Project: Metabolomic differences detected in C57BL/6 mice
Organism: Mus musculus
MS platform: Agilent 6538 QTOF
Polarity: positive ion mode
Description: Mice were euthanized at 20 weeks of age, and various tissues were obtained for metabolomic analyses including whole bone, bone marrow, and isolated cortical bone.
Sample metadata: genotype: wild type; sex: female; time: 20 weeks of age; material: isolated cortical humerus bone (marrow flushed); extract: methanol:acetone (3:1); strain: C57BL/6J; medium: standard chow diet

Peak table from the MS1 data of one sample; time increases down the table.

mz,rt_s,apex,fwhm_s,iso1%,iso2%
137.102,722,3.4e3,14,-,-
126.961,723,2.4e3,12,-,-
197.910,723,1.5e3,31,-,-
240.839,725,1.8e3,12,-,-
146.077,725,1.4e3,60,-,-
134.891,728,1.8e3,27,-,-
111.940,729,2.4e3,12,-,-
120.964,730,3.1e3,75,-,-
215.119,730,1.9e3,104,-,-
217.103,738,3.6e3,19,-,-
123.962,738,3.1e3,26,-,-
285.271,740,2.3e3,42,-,-
109.073,740,1.5e3,40,-,-
133.072,740,1.5e3,11,-,-
140.915,744,1.9e3,22,-,-
193.928,744,1.9e3,8,-,-
222.895,744,1.4e3,19,-,-
102.127,745,1.7e3,11,-,-
157.886,748,1.6e3,16,-,-
126.961,749,2.1e3,14,-,-
137.106,751,3.7e3,44,-,-
143.991,751,3.2e3,10,-,-
114.914,752,3.2e3,56,-,-
111.940,752,2.2e3,33,-,-
220.875,753,2.3e3,12,-,-
217.097,755,5.4e3,23,-,-
148.906,755,2.1e3,26,-,-
126.965,756,2.7e3,12,-,-
166.128,756,1.6e3,38,-,-
134.887,756,1.5e3,8,-,-
158.972,756,1.4e3,15,-,-
126.124,760,1.8e3,60,-,-
152.901,760,1.7e3,40,-,-
108.957,763,3.7e3,158,-,-
282.902,763,1.4e3,31,-,-
288.918,764,1.8e3,119,-,-
301.134,764,1.7e3,34,-,-
174.143,766,3.1e3,71,-,-
139.104,766,1.5e3,16,-,-
217.103,770,4.6e3,46,-,-
126.961,770,1.9e3,11,-,-
324.886,774,1.6e3,35,-,-
141.953,775,2.9e3,40,-,-
134.891,775,2.0e3,37,-,-
197.910,775,1.5e3,31,-,-
245.095,779,1.6e3,128,-,-
123.962,781,2.6e3,8,-,-
141.957,781,2.1e3,15,-,-
215.119,782,2.1e3,29,-,-
107.965,785,5.0e3,357,-,-
131.999,785,3.6e3,8,-,-
241.877,785,1.5e3,12,-,-
161.977,786,2.5e3,112,-,-
285.276,786,2.4e3,69,-,-
161.101,789,1.8e3,23,-,-
177.955,789,1.6e3,26,-,-
120.968,792,2.5e3,16,-,-
137.102,793,3.2e3,11,-,-
305.154,793,2.2e3,22,-,-
102.053,793,2.2e3,71,-,-
179.904,793,1.6e3,30,-,-
110.941,796,1.9e3,27,-,-
217.097,801,4.2e3,16,-,-
141.953,801,1.8e3,19,-,-
148.110,802,1.7e3,19,-,-
140.915,804,2.1e3,20,-,-
305.148,804,1.4e3,18,-,-
126.961,805,1.9e3,8,-,-
220.880,809,1.9e3,10,-,-
120.964,812,2.0e3,18,-,-
141.953,813,2.2e3,35,-,-
143.995,816,3.2e3,61,-,-
178.884,816,1.4e3,30,-,-
102.951,819,2.5e3,26,-,-
215.119,819,1.6e3,18,-,-
285.271,822,2.1e3,27,-,-
137.106,823,3.0e3,67,-,-
102.127,824,1.5e3,8,-,-
114.914,827,2.6e3,25,-,-
217.097,828,3.9e3,16,-,-
143.995,830,2.9e3,94,-,-
137.958,831,2.4e3,11,-,-
180.894,831,1.5e3,16,-,-
220.880,832,1.9e3,10,-,-
138.101,834,8.8e3,41,-,-
114.955,834,2.4e3,10,-,-
176.986,835,1.4e3,12,-,-
110.941,838,2.0e3,18,-,-
120.964,841,2.3e3,27,-,-
220.875,842,1.6e3,12,-,-
285.276,843,2.6e3,34,-,-
217.103,845,3.7e3,37,-,-
220.880,845,1.7e3,20,-,-
250.174,846,1.4e3,19,-,-
111.943,847,2.1e3,31,-,-
245.095,852,1.8e3,25,-,-
288.918,852,1.4e3,23,-,-
126.961,854,1.7e3,18,-,-
138.097,856,7.4e3,16,-,-
120.968,856,2.3e3,54,-,-
